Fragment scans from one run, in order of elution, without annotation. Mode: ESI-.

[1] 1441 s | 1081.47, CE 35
strong (>30%): 1038.50 1037.46 777.39 778.42 1063.63 1064.52 822.47 821.33
medium (5-30%): 574.34 1020.59

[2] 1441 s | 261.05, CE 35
strong (>30%): 227.10 183.01 243.05
weak (<5%): 209.13 216.80 165.14 142.97 215.07 116.85 138.85

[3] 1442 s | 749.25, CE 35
strong (>30%): 731.32
medium (5-30%): 713.37
weak (<5%): 669.26 705.52 574.28 632.32 687.34

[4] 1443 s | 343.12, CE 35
strong (>30%): 178.99
medium (5-30%): 118.86 324.33 113.00 215.12 160.98 148.95 143.05 101.01 162.97

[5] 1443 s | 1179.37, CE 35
strong (>30%): 1134.71
medium (5-30%): 1135.61 1148.56 1105.66 1117.56 1087.55 1116.48 1160.88
weak (<5%): 863.62 1161.52

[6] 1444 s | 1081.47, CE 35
strong (>30%): 1038.50 778.49 1064.54 1037.47 777.35 821.45 1020.55 822.42
medium (5-30%): 1019.53 574.40

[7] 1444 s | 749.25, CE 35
strong (>30%): 731.24
medium (5-30%): 713.29

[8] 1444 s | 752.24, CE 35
strong (>30%): 734.26
medium (5-30%): 670.18 688.37 716.29 458.30
weak (<5%): 730.25 722.01 575.39 706.38 569.06

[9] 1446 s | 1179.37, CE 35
strong (>30%): 1134.53 1104.56 1135.51
medium (5-30%): 1148.52 1105.61 979.29 1160.63 788.60 1143.11 1045.55

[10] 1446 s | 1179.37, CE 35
strong (>30%): 1135.63 1162.31 1161.34 1105.73 1143.80 1136.47 1133.38
medium (5-30%): 985.29 1150.43
weak (<5%): 949.47

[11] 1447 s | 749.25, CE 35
strong (>30%): 731.28
medium (5-30%): 713.30
weak (<5%): 428.31

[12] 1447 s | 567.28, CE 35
strong (>30%): 438.31
medium (5-30%): 420.26 376.38 392.43 549.09
weak (<5%): 223.99 520.91 550.41 477.15 310.22

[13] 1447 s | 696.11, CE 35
strong (>30%): 598.20
medium (5-30%): 372.20 678.26 323.06 390.24
weak (<5%): 651.49 470.12 444.12 677.46 385.29

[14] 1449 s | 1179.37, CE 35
strong (>30%): 1134.44 1104.52 1146.68 1148.75 1160.96 1135.66
medium (5-30%): 1154.68 1149.58 822.45 1145.55

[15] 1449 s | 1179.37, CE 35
strong (>30%): 1133.68 1143.62 1133.07 1135.60 1136.67 1105.04
medium (5-30%): 1026.10 980.30 486.41 1010.46

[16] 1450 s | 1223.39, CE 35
strong (>30%): 1133.36 1204.60
medium (5-30%): 1205.59 627.50 499.59 498.35 609.70 1136.47 773.72 1148.03

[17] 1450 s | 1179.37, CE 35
strong (>30%): 1134.18 1163.85 1049.66 1162.43 579.44 1136.39
medium (5-30%): 908.36 852.10 1150.91 1132.17

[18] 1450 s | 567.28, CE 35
strong (>30%): 438.26
medium (5-30%): 420.36 310.30 376.38 392.27 371.38
weak (<5%): 206.11 521.09 523.41 549.07

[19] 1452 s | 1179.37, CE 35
strong (>30%): 1133.29
medium (5-30%): 1149.76 1135.92 1127.64 1162.96 438.37 1022.01 692.31 1150.72
weak (<5%): 1117.42

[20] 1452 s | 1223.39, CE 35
strong (>30%): 1204.49 1133.37 627.41 498.31
medium (5-30%): 1205.75 1076.88 499.42 996.43 1107.44 441.40

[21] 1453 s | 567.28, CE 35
strong (>30%): 438.37
medium (5-30%): 420.33 392.27 376.35 520.87 371.34 310.32
weak (<5%): 549.09 206.09 523.10

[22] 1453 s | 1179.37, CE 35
strong (>30%): 1133.20 1134.45 1149.26 1118.46 926.71 829.37 1145.50 1162.62
medium (5-30%): 1090.18 1164.05

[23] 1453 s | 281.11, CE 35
strong (>30%): 237.17

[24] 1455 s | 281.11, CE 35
strong (>30%): 237.07

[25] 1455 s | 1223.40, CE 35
strong (>30%): 1204.57 1133.33 1205.48 627.32 1134.37
medium (5-30%): 498.50 1129.48 1186.66 832.92 609.51

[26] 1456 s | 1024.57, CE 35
strong (>30%): 756.48 619.50
medium (5-30%): 522.46 491.35 1006.51 611.35 363.40 677.55 549.02 909.58

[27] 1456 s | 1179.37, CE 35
strong (>30%): 1150.75 1134.23
medium (5-30%): 1162.68

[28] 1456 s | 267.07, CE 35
strong (>30%): 135.01
medium (5-30%): 237.19
weak (<5%): 223.11 249.10

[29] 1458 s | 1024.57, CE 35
strong (>30%): 756.50
medium (5-30%): 619.52 522.40 491.28 1006.49 738.45 611.37 909.30 739.39 363.22

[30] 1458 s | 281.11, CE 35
strong (>30%): 237.09

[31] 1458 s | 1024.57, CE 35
strong (>30%): 757.51 756.52 1007.65
medium (5-30%): 523.51 620.44 522.33 491.37 619.54 492.43 888.62

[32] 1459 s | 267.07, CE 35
strong (>30%): 134.92
medium (5-30%): 237.11
weak (<5%): 223.18 249.10

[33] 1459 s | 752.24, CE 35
strong (>30%): 734.41
medium (5-30%): 733.66 688.41 670.35 716.24
weak (<5%): 704.34 626.34 722.29 587.23 501.22

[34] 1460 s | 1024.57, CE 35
strong (>30%): 756.54 619.51
medium (5-30%): 522.53 491.37 1006.58 739.61 738.70 865.58 611.46 363.26

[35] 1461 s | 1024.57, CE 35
strong (>30%): 756.53 757.62 619.51 522.34
medium (5-30%): 491.36 620.50 523.36 611.24 739.54 492.39

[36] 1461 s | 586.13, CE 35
strong (>30%): 475.30 347.16 225.04
medium (5-30%): 567.28 450.05 568.29 336.12 541.45 457.11 539.97

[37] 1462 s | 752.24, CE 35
strong (>30%): 734.32
medium (5-30%): 670.31 688.13 716.26 722.53
weak (<5%): 704.39 605.41 661.46 602.22

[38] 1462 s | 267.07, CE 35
strong (>30%): 134.92
medium (5-30%): 237.22
weak (<5%): 223.22

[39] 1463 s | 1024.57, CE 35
strong (>30%): 757.49 756.46 619.46
medium (5-30%): 522.44 620.42 491.33 1007.62 739.47 866.64 492.46

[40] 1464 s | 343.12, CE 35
strong (>30%): 178.97
medium (5-30%): 143.00 228.21 112.99 119.01 324.35 325.30 298.97 130.95 160.92

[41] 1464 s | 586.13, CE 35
strong (>30%): 475.30 347.12 225.05 457.17
medium (5-30%): 567.44 568.29 542.62 541.68 390.11 336.02

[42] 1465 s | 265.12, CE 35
strong (>30%): 221.06
medium (5-30%): 177.09

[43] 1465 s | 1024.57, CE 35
strong (>30%): 757.56 758.55 523.40 620.59 756.51 619.60 492.49
medium (5-30%): 739.92 621.40 1007.55

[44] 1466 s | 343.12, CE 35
strong (>30%): 179.02
medium (5-30%): 160.98 325.20 112.99 143.00 118.97 228.08 130.88 299.17 296.87

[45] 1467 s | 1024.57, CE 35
strong (>30%): 758.55 757.49 756.61 492.02 910.73
medium (5-30%): 524.46 1008.86 620.59 740.42 522.70

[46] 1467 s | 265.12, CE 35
strong (>30%): 221.07
medium (5-30%): 177.13
weak (<5%): 164.02

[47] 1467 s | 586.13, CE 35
strong (>30%): 475.12 347.15 567.45 568.39
medium (5-30%): 450.29 541.34 225.09 549.58 457.23 336.20

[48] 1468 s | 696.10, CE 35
strong (>30%): 598.31 678.40 470.34
medium (5-30%): 372.05 452.43 355.20 677.29 660.60 444.18 287.35

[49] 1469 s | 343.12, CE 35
strong (>30%): 178.90 142.98
medium (5-30%): 160.98 325.16 118.83 112.95 228.11 101.10 131.06 324.33

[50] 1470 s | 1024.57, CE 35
strong (>30%): 757.51 758.60 620.51
medium (5-30%): 756.51 621.55 911.54 1008.63 522.49 1007.90 740.56

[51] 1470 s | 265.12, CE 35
strong (>30%): 221.08
medium (5-30%): 177.03
weak (<5%): 164.10

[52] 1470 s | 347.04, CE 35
strong (>30%): 211.06 301.19
medium (5-30%): 329.12 258.10 327.96 163.99 303.29 232.22 151.05 275.19

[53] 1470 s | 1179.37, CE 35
strong (>30%): 1160.56 874.99 1148.20 1142.83 901.31 1104.63
medium (5-30%): 1161.80 1143.72 879.36 619.36

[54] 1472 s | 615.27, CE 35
strong (>30%): 597.36
medium (5-30%): 596.73 469.14 371.41 580.25
weak (<5%): 598.40 452.29 499.29

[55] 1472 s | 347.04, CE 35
strong (>30%): 211.04
medium (5-30%): 328.24 279.22 303.05 329.20 300.23 249.15 150.83 284.21 241.95

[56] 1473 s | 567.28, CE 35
strong (>30%): 438.30 439.35
medium (5-30%): 550.30 310.26 420.24 392.24 376.39 421.25 371.20 206.15

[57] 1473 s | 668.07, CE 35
strong (>30%): 570.19
medium (5-30%): 649.19 569.25 637.11 323.16 650.12 658.28 382.52 343.98 634.42

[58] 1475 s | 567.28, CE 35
strong (>30%): 438.25
medium (5-30%): 376.37 420.35 310.29 392.37 371.30
weak (<5%): 549.35 523.25 558.38

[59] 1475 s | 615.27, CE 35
strong (>30%): 597.35
medium (5-30%): 371.36 469.26 596.38
weak (<5%): 499.59 452.25 583.33

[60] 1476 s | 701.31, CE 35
strong (>30%): 596.41 683.45 684.42 671.45 614.31 653.25
medium (5-30%): 499.32 483.53 597.52 666.32

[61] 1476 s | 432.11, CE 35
strong (>30%): 306.17
medium (5-30%): 413.25 414.34 402.35
weak (<5%): 271.19 415.23 388.32 369.20 334.43 316.16

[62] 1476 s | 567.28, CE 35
strong (>30%): 438.29 439.31
medium (5-30%): 310.12 420.19 550.09 376.38 532.66
weak (<5%): 421.42 524.50 371.21

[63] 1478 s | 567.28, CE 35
strong (>30%): 438.41
medium (5-30%): 392.41 420.41 310.16 548.64
weak (<5%): 523.51 377.18 549.31 376.30 371.27

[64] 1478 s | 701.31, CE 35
strong (>30%): 596.38 683.27 684.42 671.24
medium (5-30%): 653.36 499.46 329.24 566.31 614.39 691.66

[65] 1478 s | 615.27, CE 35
strong (>30%): 597.39
medium (5-30%): 596.55 371.35 469.38
weak (<5%): 499.40 579.84 452.17

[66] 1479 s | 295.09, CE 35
strong (>30%): 277.08
medium (5-30%): 180.06

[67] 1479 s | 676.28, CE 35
strong (>30%): 658.33 641.28
medium (5-30%): 614.25 659.31 657.62 640.25
weak (<5%): 561.71 632.51 653.55 652.08

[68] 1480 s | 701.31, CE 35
strong (>30%): 596.32 671.32 683.38 684.46
medium (5-30%): 499.39 653.26 614.49 566.44 682.45 654.24

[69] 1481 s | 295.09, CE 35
strong (>30%): 277.10
medium (5-30%): 179.95

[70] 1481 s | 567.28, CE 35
strong (>30%): 438.36
medium (5-30%): 420.35 376.53 549.16 310.20
weak (<5%): 392.43 523.16 421.39 371.17 498.97

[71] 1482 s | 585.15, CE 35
strong (>30%): 450.27 567.00 360.20 474.28 553.23
medium (5-30%): 562.55 456.47 432.08 531.85 542.42

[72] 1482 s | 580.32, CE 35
strong (>30%): 536.78 563.36 195.10 426.36 269.35 562.46 237.14
medium (5-30%): 366.28 414.93 421.59

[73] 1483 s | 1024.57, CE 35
strong (>30%): 756.47 619.54
medium (5-30%): 522.38 909.58 491.50 1006.52 628.55 549.44 865.60 738.47

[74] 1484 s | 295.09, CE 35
strong (>30%): 277.15
weak (<5%): 180.15

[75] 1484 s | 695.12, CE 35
strong (>30%): 597.22
medium (5-30%): 322.15 584.17 677.29
weak (<5%): 372.26 452.19

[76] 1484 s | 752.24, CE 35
strong (>30%): 734.37
medium (5-30%): 716.28 670.33 688.42
weak (<5%): 704.27 569.34 689.68 737.22 458.12

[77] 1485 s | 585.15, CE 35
strong (>30%): 450.27 360.06 567.19 542.18
medium (5-30%): 566.16 470.23 550.44 533.84 474.32 322.16

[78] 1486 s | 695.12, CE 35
strong (>30%): 597.22
medium (5-30%): 322.15 584.19
weak (<5%): 677.19 372.07

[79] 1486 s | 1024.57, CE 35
strong (>30%): 756.52 619.53 522.46
medium (5-30%): 491.34 611.46 628.55 1006.61 887.68 865.52 549.32

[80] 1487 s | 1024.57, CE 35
strong (>30%): 757.58 756.53 620.43
medium (5-30%): 619.43 1007.60 491.45 523.52 492.41 863.11 522.64

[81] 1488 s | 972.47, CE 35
strong (>30%): 928.56 954.49 723.43 910.49
medium (5-30%): 897.43 535.37 942.41 936.37 460.22 855.58

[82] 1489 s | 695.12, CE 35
strong (>30%): 597.20
medium (5-30%): 322.05
weak (<5%): 677.36 584.14 418.22 372.25

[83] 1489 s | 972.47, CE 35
strong (>30%): 954.38 928.53 535.24 942.45
medium (5-30%): 910.54 723.39 955.62 924.42 855.53 897.52

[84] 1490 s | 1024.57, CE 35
strong (>30%): 756.60 619.56
medium (5-30%): 522.44 491.49 1005.98 631.65 738.62 354.32 549.52 412.03

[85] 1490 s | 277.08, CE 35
strong (>30%): 260.08
medium (5-30%): 233.11 216.15 113.04 163.01 191.16
weak (<5%): 171.14 215.20

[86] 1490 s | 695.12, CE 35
strong (>30%): 597.23 598.22
medium (5-30%): 322.15 584.08
weak (<5%): 451.98 677.20 372.15 211.11

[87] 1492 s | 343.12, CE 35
strong (>30%): 179.01
medium (5-30%): 160.95 112.96 142.97 299.14 307.20 131.13 118.93 324.81 255.04

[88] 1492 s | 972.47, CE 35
strong (>30%): 954.49 928.51 942.49
medium (5-30%): 910.49 535.40 884.41 853.32 723.60 898.45 553.38

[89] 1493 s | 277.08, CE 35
strong (>30%): 260.09
medium (5-30%): 233.06 215.91 112.98 162.97 191.06
weak (<5%): 259.02 171.10 114.09

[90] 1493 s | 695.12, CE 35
strong (>30%): 597.22 598.22
medium (5-30%): 322.15 584.15
weak (<5%): 677.22 678.30 418.12 585.27

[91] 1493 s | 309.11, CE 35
strong (>30%): 291.10
medium (5-30%): 180.05
weak (<5%): 127.89 264.95

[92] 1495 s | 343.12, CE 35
strong (>30%): 178.99
medium (5-30%): 142.99 227.09 112.98 161.05 118.88 228.15 149.08 130.89 325.16

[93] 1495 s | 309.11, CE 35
strong (>30%): 291.12
medium (5-30%): 180.10
weak (<5%): 127.87

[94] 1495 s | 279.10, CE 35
strong (>30%): 164.06 235.12
medium (5-30%): 261.02 163.11 243.12 114.87 180.09 173.13
weak (<5%): 262.15 147.05

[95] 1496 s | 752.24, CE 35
strong (>30%): 734.32
medium (5-30%): 688.42 670.25 716.23
weak (<5%): 569.42 704.45 587.36 703.41 722.55 600.06

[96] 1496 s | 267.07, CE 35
strong (>30%): 134.99
weak (<5%): 223.06 249.12 230.94

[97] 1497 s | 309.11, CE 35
strong (>30%): 291.11
medium (5-30%): 179.99
weak (<5%): 128.02

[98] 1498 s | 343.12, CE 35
strong (>30%): 179.02 228.15
medium (5-30%): 227.15 142.84 299.04 112.95 119.01 255.09 161.01 282.90

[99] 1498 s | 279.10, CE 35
strong (>30%): 164.10 235.08 261.09
medium (5-30%): 163.18 114.90 243.00 173.15
weak (<5%): 180.15 146.99 217.19

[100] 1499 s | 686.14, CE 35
strong (>30%): 339.15 419.18 408.20 346.12
medium (5-30%): 357.22 668.43 273.06
weak (<5%): 621.51 523.68 588.51

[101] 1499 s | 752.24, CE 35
strong (>30%): 734.28
medium (5-30%): 670.35 688.38 716.31
weak (<5%): 458.40 627.00 501.31 722.41

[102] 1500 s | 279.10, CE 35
strong (>30%): 164.08 235.13 261.06
medium (5-30%): 162.91 243.15 114.88
weak (<5%): 173.13 179.98 116.04 95.95

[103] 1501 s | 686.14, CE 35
strong (>30%): 339.22 419.12 408.17 346.18
medium (5-30%): 357.19 668.37 483.32
weak (<5%): 663.78 401.12 553.37

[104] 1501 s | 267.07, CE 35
strong (>30%): 134.98
weak (<5%): 237.18 249.17 223.15

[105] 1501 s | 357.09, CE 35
strong (>30%): 339.08 310.99 146.12 127.95 267.19
medium (5-30%): 280.32 314.28 263.10 312.14 209.09

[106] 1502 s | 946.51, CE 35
strong (>30%): 916.47
medium (5-30%): 928.58
weak (<5%): 755.57 910.68 703.40 812.63 772.49

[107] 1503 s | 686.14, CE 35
strong (>30%): 339.14 346.13 419.16 408.15
medium (5-30%): 668.44 357.28 401.26 273.07 279.28 642.56

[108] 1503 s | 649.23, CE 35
strong (>30%): 631.27
medium (5-30%): 613.23 516.20 534.32 498.29
weak (<5%): 596.41 614.28 569.15 632.21 593.79

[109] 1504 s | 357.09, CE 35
strong (>30%): 339.24 146.03 128.10
medium (5-30%): 267.17 310.88 321.25 209.13 242.22 280.12 296.80

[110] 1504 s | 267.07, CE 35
strong (>30%): 135.01
medium (5-30%): 237.09
weak (<5%): 221.05 248.78 223.11 169.08

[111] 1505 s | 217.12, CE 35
strong (>30%): 187.08
weak (<5%): 199.07

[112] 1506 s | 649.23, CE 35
strong (>30%): 631.28 613.24
medium (5-30%): 516.37 534.36
weak (<5%): 614.26 596.37 498.38 627.17 632.26 595.53

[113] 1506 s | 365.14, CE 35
strong (>30%): 245.12
weak (<5%): 347.18 303.08

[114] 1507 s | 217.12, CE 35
strong (>30%): 187.08
weak (<5%): 181.06

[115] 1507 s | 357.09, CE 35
strong (>30%): 146.09 339.20 267.27 128.01 279.96 313.52
medium (5-30%): 209.01 295.16 147.06 244.22

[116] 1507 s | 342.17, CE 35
strong (>30%): 227.16
weak (<5%): 226.10

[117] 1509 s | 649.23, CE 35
strong (>30%): 631.27
medium (5-30%): 534.30 613.49 516.13 491.39 581.72 632.07 499.30 614.53
weak (<5%): 498.26

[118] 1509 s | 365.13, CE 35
strong (>30%): 245.04
weak (<5%): 347.19

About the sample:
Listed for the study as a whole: food metagenome, blank sample
Instrument: LTQ-FT (Thermo Fisher Scientific)
This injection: organism: food metagenome; food: Pork hum
Project: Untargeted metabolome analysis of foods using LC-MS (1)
